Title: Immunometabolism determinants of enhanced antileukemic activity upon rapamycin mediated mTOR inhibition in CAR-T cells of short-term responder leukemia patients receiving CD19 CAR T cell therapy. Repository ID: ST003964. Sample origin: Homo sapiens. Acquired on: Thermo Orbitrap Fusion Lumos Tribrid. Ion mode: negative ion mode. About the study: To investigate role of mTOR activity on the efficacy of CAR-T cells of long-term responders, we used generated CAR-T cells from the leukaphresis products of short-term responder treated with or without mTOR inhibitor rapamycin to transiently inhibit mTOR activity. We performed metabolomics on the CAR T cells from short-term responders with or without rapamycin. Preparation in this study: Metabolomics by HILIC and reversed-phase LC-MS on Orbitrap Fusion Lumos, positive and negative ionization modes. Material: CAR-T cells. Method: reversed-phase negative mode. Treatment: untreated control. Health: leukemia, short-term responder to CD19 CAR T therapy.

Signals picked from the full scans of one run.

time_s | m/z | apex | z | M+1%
72 | 165.041 | 3.6e5 | - | -
72 | 232.903 | 3.4e5 | - | -
72 | 385.964 | 3.0e5 | - | -
72 | 572.764 | 2.3e5 | - | -
72 | 406.020 | 2.1e5 | - | -
72 | 244.023 | 2.0e5 | - | -
72 | 233.835 | 1.9e5 | - | -
72 | 263.802 | 1.6e5 | - | -
72 | 218.933 | 1.5e5 | - | -
72 | 594.746 | 1.5e5 | - | -
72 | 376.102 | 1.4e5 | - | -
72 | 418.826 | 1.3e5 | - | -
72 | 505.923 | 1.3e5 | - | -
72 | 527.905 | 1.1e5 | - | -
72 | 259.023 | 1.1e5 | - | -
72 | 178.940 | 9.1e4 | - | -
72 | 354.073 | 7.4e5 | 1 | 10
72 | 318.877 | 6.9e5 | - | -
72 | 554.823 | 5.9e5 | - | -
72 | 532.842 | 3.7e5 | - | -
72 | 536.787 | 2.9e5 | - | -
72 | 410.821 | 2.8e5 | - | -
72 | 290.861 | 2.5e5 | - | -
72 | 277.033 | 2.4e5 | - | -
72 | 172.900 | 2.1e5 | - | -
72 | 158.926 | 2.1e5 | - | -
72 | 258.982 | 2.0e5 | - | -
72 | 472.821 | 1.9e5 | - | -
72 | 516.803 | 1.8e5 | - | -
72 | 412.032 | 1.8e5 | - | -
72 | 260.980 | 1.7e5 | - | -
72 | 196.951 | 1.6e5 | - | -
72 | 468.779 | 1.5e5 | - | -
72 | 531.990 | 1.4e5 | - | -
72 | 179.056 | 1.4e5 | - | -
72 | 656.747 | 1.4e5 | - | -
72 | 235.832 | 1.3e5 | - | -
72 | 330.880 | 1.2e5 | - | -
72 | 718.747 | 1.2e5 | - | -
72 | 816.723 | 1.2e5 | - | -
72 | 307.115 | 1.1e5 | - | -
72 | 338.892 | 1.0e5 | - | -
72 | 154.923 | 1.0e5 | - | -
72 | 323.806 | 1.0e5 | - | -
72 | 219.867 | 9.2e4 | - | -
72 | 340.859 | 9.1e4 | - | -
72 | 593.991 | 8.9e4 | - | -
72 | 464.795 | 8.7e4 | - | -
72 | 794.741 | 8.5e4 | - | -
72 | 304.027 | 8.1e4 | - | -
72 | 589.950 | 7.7e4 | - | -
72 | 438.836 | 7.6e4 | - | -
72 | 334.992 | 7.6e4 | - | -
72 | 692.723 | 7.1e4 | - | -
73 | 412.883 | 6.5e5 | - | -
73 | 576.806 | 6.4e5 | - | -
73 | 514.805 | 4.8e5 | - | -
73 | 292.924 | 3.9e5 | - | -
73 | 167.837 | 3.7e5 | - | -
73 | 478.829 | 3.5e5 | - | -
73 | 171.832 | 2.7e5 | - | -
73 | 674.783 | 2.7e5 | - | -
73 | 696.765 | 2.7e5 | - | -
73 | 634.765 | 2.3e5 | - | -
73 | 381.812 | 2.1e5 | - | -
73 | 598.788 | 1.8e5 | - | -
73 | 296.895 | 1.7e5 | - | -
73 | 652.801 | 1.5e5 | - | -
73 | 474.032 | 1.4e5 | - | -
73 | 592.780 | 1.2e5 | - | -
73 | 530.779 | 1.0e5 | - | -
73 | 292.859 | 1.0e5 | - | -
73 | 452.050 | 9.2e4 | - | -
73 | 350.031 | 9.0e4 | - | -
73 | 572.009 | 8.4e4 | - | -
73 | 445.054 | 8.4e4 | - | -
73 | 516.826 | 8.3e4 | - | -
73 | 570.797 | 8.2e4 | - | -
73 | 316.910 | 7.9e4 | - | -
73 | 352.862 | 3.0e5 | - | -
73 | 134.899 | 2.9e5 | - | -
73 | 159.965 | 2.3e5 | - | -
73 | 450.839 | 1.1e5 | - | -
73 | 470.776 | 1.0e5 | - | -
73 | 772.759 | 7.4e4 | - | -
74 | 134.901 | 2.5e5 | - | -
74 | 151.874 | 2.3e5 | - | -
74 | 367.062 | 1.9e5 | - | -
74 | 154.934 | 1.4e5 | - | -
74 | 157.037 | 1.3e5 | - | -
74 | 134.903 | 1.1e5 | - | -
74 | 383.809 | 8.3e4 | - | -
74 | 132.953 | 7.3e4 | - | -
74 | 636.762 | 7.1e4 | - | -
74 | 345.080 | 3.9e5 | 1 | 12
74 | 245.044 | 1.7e5 | - | -
74 | 403.794 | 1.5e5 | - | -
74 | 538.785 | 9.3e4 | - | -
74 | 229.012 | 7.1e4 | - | -
75 | 308.099 | 2.6e5 | - | -
75 | 390.734 | 7.9e4 | - | -
75 | 158.863 | 7.3e4 | - | -
76 | 154.869 | 6.1e5 | - | -
76 | 156.866 | 3.5e5 | - | -
76 | 175.840 | 2.7e5 | - | -
76 | 199.816 | 2.1e5 | - | -
76 | 210.809 | 1.7e5 | - | -
76 | 241.758 | 1.6e5 | - | -
76 | 208.812 | 1.3e5 | - | -
76 | 178.834 | 1.2e5 | - | -
76 | 177.837 | 1.1e5 | - | -
76 | 243.756 | 1.0e5 | - | -
76 | 197.817 | 3.8e5 | - | -
76 | 195.820 | 2.9e5 | - | -
76 | 173.843 | 2.9e5 | - | -
76 | 199.814 | 1.7e5 | - | -
76 | 545.041 | 7.6e4 | - | -
76 | 205.817 | 7.6e4 | - | -
77 | 447.064 | 3.1e5 | - | -
77 | 195.829 | 1.1e5 | - | -
77 | 212.806 | 1.0e5 | - | -
77 | 239.761 | 7.5e4 | - | -
77 | 469.046 | 7.3e4 | - | -
78 | 181.839 | 3.8e5 | - | -
78 | 213.803 | 1.9e5 | - | -
78 | 170.848 | 1.7e5 | - | -
78 | 197.825 | 1.3e5 | - | -
78 | 196.843 | 9.5e4 | - | -
78 | 195.792 | 6.8e4 | - | -
78 | 150.887 | 5.3e5 | - | -
78 | 297.734 | 1.7e5 | - | -
78 | 295.737 | 1.4e5 | - | -
79 | 539.140 | 1.2e5 | - | -
79 | 299.731 | 8.3e4 | - | -
79 | 314.711 | 1.7e5 | - | -
79 | 208.947 | 8.1e4 | - | -
80 | 203.799 | 5.4e5 | - | -
80 | 322.046 | 5.3e5 | 1 | 11
80 | 316.708 | 2.5e5 | - | -
80 | 318.705 | 1.8e5 | - | -
80 | 380.004 | 1.2e5 | - | -
80 | 154.899 | 8.6e4 | - | -
81 | 377.087 | 1.8e5 | - | -
81 | 168.833 | 8.9e4 | - | -
81 | 442.005 | 8.0e4 | - | -
81 | 420.023 | 6.9e4 | - | -
82 | 197.819 | 4.3e5 | - | -
82 | 195.822 | 3.6e5 | - | -
82 | 195.825 | 1.3e5 | - | -
82 | 399.706 | 9.5e4 | - | -
82 | 180.876 | 9.3e4 | - | -
82 | 384.720 | 7.5e4 | - | -
82 | 197.831 | 7.4e4 | - | -
83 | 164.840 | 3.5e5 | - | -
83 | 124.992 | 2.4e5 | - | -
83 | 166.836 | 1.9e5 | - | -
83 | 168.850 | 1.4e5 | - | -
83 | 178.879 | 1.3e5 | - | -
83 | 159.879 | 1.1e5 | - | -
83 | 226.086 | 9.3e4 | - | -
83 | 364.739 | 7.0e4 | - | -
83 | 317.768 | 6.8e4 | - | -
83 | 306.780 | 6.8e4 | - | -
83 | 195.820 | 2.5e5 | - | -
83 | 339.750 | 2.4e5 | - | -
83 | 341.794 | 1.9e5 | - | -
83 | 337.753 | 1.9e5 | - | -
83 | 222.843 | 1.2e5 | - | -
83 | 343.791 | 1.2e5 | - | -
83 | 401.750 | 1.0e5 | - | -
83 | 455.668 | 9.4e4 | - | -
83 | 395.712 | 9.0e4 | - | -
83 | 324.764 | 8.9e4 | - | -
83 | 457.665 | 8.9e4 | - | -
83 | 386.717 | 7.5e4 | - | -
83 | 161.876 | 7.5e4 | - | -
83 | 359.735 | 7.3e4 | - | -
83 | 175.850 | 7.2e4 | - | -
83 | 141.868 | 6.9e4 | - | -
83 | 340.760 | 6.9e4 | - | -
84 | 176.885 | 1.6e5 | - | -
84 | 305.817 | 1.6e5 | - | -
84 | 397.708 | 1.2e5 | - | -
84 | 341.747 | 1.2e5 | - | -
84 | 279.794 | 1.1e5 | - | -
84 | 399.753 | 1.0e5 | - | -
84 | 281.791 | 1.0e5 | - | -
84 | 119.947 | 7.4e4 | - | -
84 | 481.691 | 6.8e4 | - | -
84 | 174.887 | 4.4e5 | - | -
84 | 152.003 | 2.2e5 | - | -
84 | 254.854 | 1.9e5 | - | -
84 | 316.855 | 1.7e5 | - | -
84 | 200.965 | 1.6e5 | - | -
84 | 338.836 | 1.3e5 | - | -
84 | 194.875 | 9.9e4 | - | -
84 | 701.193 | 8.2e4 | - | -
84 | 361.732 | 8.2e4 | - | -
84 | 336.792 | 7.4e4 | - | -
85 | 413.651 | 1.1e5 | - | -
85 | 587.135 | 1.0e5 | - | -
85 | 411.654 | 8.8e4 | - | -
85 | 439.685 | 7.7e4 | - | -
85 | 190.863 | 6.9e4 | - | -
86 | 188.867 | 1.4e5 | - | -
86 | 363.776 | 1.0e5 | - | -
86 | 294.847 | 9.5e4 | - | -
86 | 441.682 | 8.5e4 | - | -
86 | 283.835 | 7.0e4 | - | -
87 | 231.864 | 4.1e5 | - | -
87 | 332.031 | 1.3e5 | - | -
87 | 665.070 | 1.1e5 | 1 | 27
87 | 186.965 | 6.8e4 | - | -
88 | 279.768 | 1.2e5 | 3 | 50
89 | 233.861 | 1.3e5 | - | -
89 | 222.916 | 9.8e4 | - | -
89 | 369.006 | 9.6e4 | - | -
89 | 236.888 | 9.0e4 | - | -
89 | 587.031 | 1.7e5 | - | -
89 | 252.973 | 1.6e5 | - | -
89 | 190.973 | 1.5e5 | - | -
89 | 187.874 | 1.5e5 | - | -
89 | 115.004 | 1.2e5 | - | -
89 | 104.954 | 1.2e5 | - | -
89 | 221.903 | 1.1e5 | - | -
89 | 212.955 | 8.7e4 | - | -
89 | 190.905 | 8.4e4 | - | -
89 | 257.879 | 6.8e4 | - | -
90 | 102.957 | 1.0e5 | - | -
90 | 274.955 | 8.4e4 | - | -
90 | 251.823 | 8.2e4 | - | -
90 | 128.882 | 7.5e4 | - | -
90 | 164.957 | 6.2e5 | - | -
90 | 188.908 | 2.1e5 | - | -
90 | 243.791 | 1.1e5 | - | -
90 | 299.851 | 7.1e4 | - | -
90 | 191.020 | 6.9e4 | - | -
91 | 277.770 | 1.3e5 | - | -
91 | 165.844 | 1.1e5 | - | -
91 | 189.871 | 1.0e5 | - | -
91 | 136.895 | 8.2e4 | - | -
92 | 163.847 | 3.5e5 | - | -
92 | 161.850 | 3.3e5 | - | -
92 | 203.844 | 2.3e5 | - | -
92 | 211.831 | 1.3e5 | - | -
92 | 580.047 | 1.2e5 | 1 | 22
92 | 241.794 | 1.8e5 | - | -
92 | 219.863 | 1.6e5 | - | -
92 | 213.873 | 9.3e4 | - | -
93 | 153.869 | 6.6e5 | - | -
93 | 128.878 | 7.5e4 | - | -
93 | 155.866 | 4.1e5 | - | -
94 | 146.046 | 6.2e5 | 1 | 6
94 | 288.958 | 3.9e5 | - | -
94 | 628.057 | 2.7e5 | 1 | 25
94 | 118.927 | 2.2e5 | - | -
94 | 186.866 | 1.6e5 | - | -
94 | 251.995 | 1.6e5 | - | -
94 | 253.991 | 1.6e5 | - | -
94 | 284.026 | 1.2e5 | - | -
94 | 126.881 | 1.1e5 | - | -
94 | 458.099 | 1.1e5 | - | -
94 | 312.984 | 7.5e4 | - | -
94 | 270.028 | 6.9e4 | - | -
94 | 330.946 | 6.8e4 | - | -
94 | 136.892 | 7.0e5 | - | -
94 | 248.987 | 6.2e5 | - | -
94 | 348.168 | 4.4e5 | 1 | 12
94 | 114.934 | 3.7e5 | - | -
94 | 250.984 | 3.6e5 | - | -
94 | 269.044 | 3.4e5 | - | -
94 | 207.044 | 3.0e5 | - | -
94 | 278.060 | 3.0e5 | 1 | 8
94 | 141.913 | 2.9e5 | - | -
94 | 259.016 | 2.7e5 | - | -
94 | 270.052 | 2.5e5 | - | -
94 | 135.895 | 2.4e5 | - | -
94 | 310.987 | 2.3e5 | - | -
94 | 394.174 | 2.2e5 | - | -
94 | 260.023 | 2.0e5 | - | -
94 | 338.140 | 1.9e5 | - | -
94 | 400.140 | 1.8e5 | - | -
94 | 268.031 | 1.7e5 | - | -
94 | 170.871 | 1.5e5 | - | -
94 | 341.148 | 1.4e5 | - | -
94 | 351.176 | 1.2e5 | - | -
94 | 172.868 | 1.1e5 | - | -
94 | 416.156 | 1.1e5 | - | -
94 | 406.127 | 1.1e5 | - | -
94 | 132.900 | 1.1e5 | - | -
94 | 368.946 | 1.1e5 | - | -
94 | 249.995 | 1.0e5 | - | -
94 | 216.854 | 1.0e5 | - | -
94 | 343.144 | 1.0e5 | - | -
94 | 143.910 | 9.9e4 | - | -
94 | 215.026 | 9.9e4 | - | -
94 | 272.053 | 8.9e4 | - | -
94 | 261.013 | 8.9e4 | - | -
94 | 473.297 | 8.7e4 | - | -
94 | 225.055 | 8.6e4 | - | -
94 | 344.975 | 8.3e4 | - | -
94 | 103.920 | 8.1e4 | - | -
94 | 137.892 | 8.1e4 | - | -
94 | 370.943 | 8.0e4 | - | -
94 | 427.292 | 8.0e4 | - | -
94 | 658.987 | 7.9e4 | - | -
94 | 123.902 | 7.7e4 | - | -
94 | 282.968 | 7.5e4 | - | -
94 | 244.898 | 7.4e4 | - | -
94 | 154.869 | 7.3e4 | - | -
94 | 262.022 | 6.9e4 | - | -
94 | 182.081 | 6.9e4 | - | -
95 | 144.924 | 3.4e5 | - | -
95 | 132.924 | 2.0e5 | - | -
95 | 321.016 | 1.4e5 | - | -
95 | 315.050 | 1.1e5 | - | -
95 | 164.927 | 1.1e5 | - | -
95 | 378.975 | 7.0e4 | - | -
95 | 389.003 | 7.0e4 | - | -
95 | 220.988 | 6.7e4 | - | -
96 | 100.934 | 3.1e5 | - | -
96 | 132.868 | 1.2e5 | - | -
96 | 156.895 | 8.5e4 | - | -
96 | 115.921 | 4.4e5 | - | -
96 | 166.018 | 2.1e5 | - | -
96 | 173.926 | 9.8e4 | - | -
96 | 232.945 | 8.1e4 | - | -
97 | 380.987 | 3.5e5 | 1 | 9
97 | 163.897 | 1.6e5 | - | -
97 | 119.908 | 1.5e5 | - | -
97 | 129.936 | 8.4e4 | - | -
97 | 135.902 | 3.2e5 | - | -
97 | 442.988 | 1.8e5 | 1 | 34
97 | 421.006 | 1.6e5 | - | -
97 | 422.954 | 1.4e5 | - | -
97 | 402.970 | 9.7e4 | - | -
97 | 524.097 | 9.1e4 | - | -
97 | 162.894 | 8.8e4 | - | -
98 | 219.846 | 2.2e5 | - | -
98 | 391.016 | 2.0e5 | - | -
98 | 345.011 | 1.5e5 | 1 | 27
98 | 221.843 | 1.4e5 | - | -
98 | 692.074 | 1.3e5 | - | -
98 | 243.062 | 1.0e5 | - | -
98 | 532.921 | 1.0e5 | 1 | 48
98 | 180.973 | 9.4e4 | - | -
98 | 563.992 | 9.0e4 | - | -
98 | 492.903 | 8.4e4 | - | -
98 | 267.848 | 7.2e4 | - | -
98 | 715.101 | 3.8e5 | 1 | 31
98 | 434.944 | 2.8e5 | 1 | 37
98 | 670.093 | 2.5e5 | 1 | 22
98 | 461.974 | 2.3e5 | 1 | 17
98 | 523.973 | 2.3e5 | - | -
98 | 485.974 | 2.1e5 | 1 | 22
98 | 482.031 | 2.0e5 | - | -
98 | 472.002 | 2.0e5 | 1 | 25
98 | 470.921 | 1.8e5 | 1 | 26
98 | 506.897 | 1.1e5 | - | -
98 | 554.903 | 1.0e5 | - | -
98 | 421.946 | 1.0e5 | - | -
98 | 368.038 | 9.6e4 | - | -
98 | 437.951 | 8.6e4 | - | -
98 | 585.974 | 8.3e4 | - | -
98 | 371.901 | 7.0e4 | - | -
98 | 525.971 | 7.0e4 | - | -
99 | 207.931 | 7.0e5 | - | -
99 | 198.936 | 5.8e5 | - | -
99 | 444.973 | 5.5e5 | - | -
99 | 241.892 | 4.9e5 | - | -
99 | 190.929 | 3.3e5 | - | -
99 | 197.902 | 2.9e5 | - | -
99 | 163.847 | 2.5e5 | - | -
99 | 146.939 | 2.1e5 | - | -
99 | 174.956 | 1.9e5 | - | -
99 | 180.900 | 1.8e5 | - | -
99 | 233.931 | 1.8e5 | - | -
99 | 261.851 | 1.8e5 | - | -
99 | 512.960 | 1.8e5 | - | -
99 | 352.853 | 1.7e5 | - | -
99 | 502.932 | 1.3e5 | - | -
99 | 196.811 | 1.3e5 | - | -
99 | 265.851 | 1.1e5 | - | -
99 | 508.895 | 1.1e5 | 1 | 28
99 | 137.899 | 1.1e5 | - | -
99 | 773.059 | 1.0e5 | - | -
99 | 136.910 | 1.0e5 | - | -
99 | 342.825 | 1.0e5 | - | -
99 | 199.899 | 1.0e5 | - | -
99 | 309.880 | 9.8e4 | - | -
99 | 211.831 | 9.6e4 | - | -
99 | 192.929 | 9.5e4 | - | -
99 | 453.989 | 9.2e4 | - | -
99 | 229.874 | 9.1e4 | - | -
99 | 565.940 | 8.6e4 | - | -
99 | 223.902 | 8.4e4 | - | -
99 | 204.902 | 8.3e4 | - | -
99 | 480.950 | 8.3e4 | - | -
99 | 503.939 | 8.0e4 | - | -
99 | 134.047 | 7.8e4 | - | -
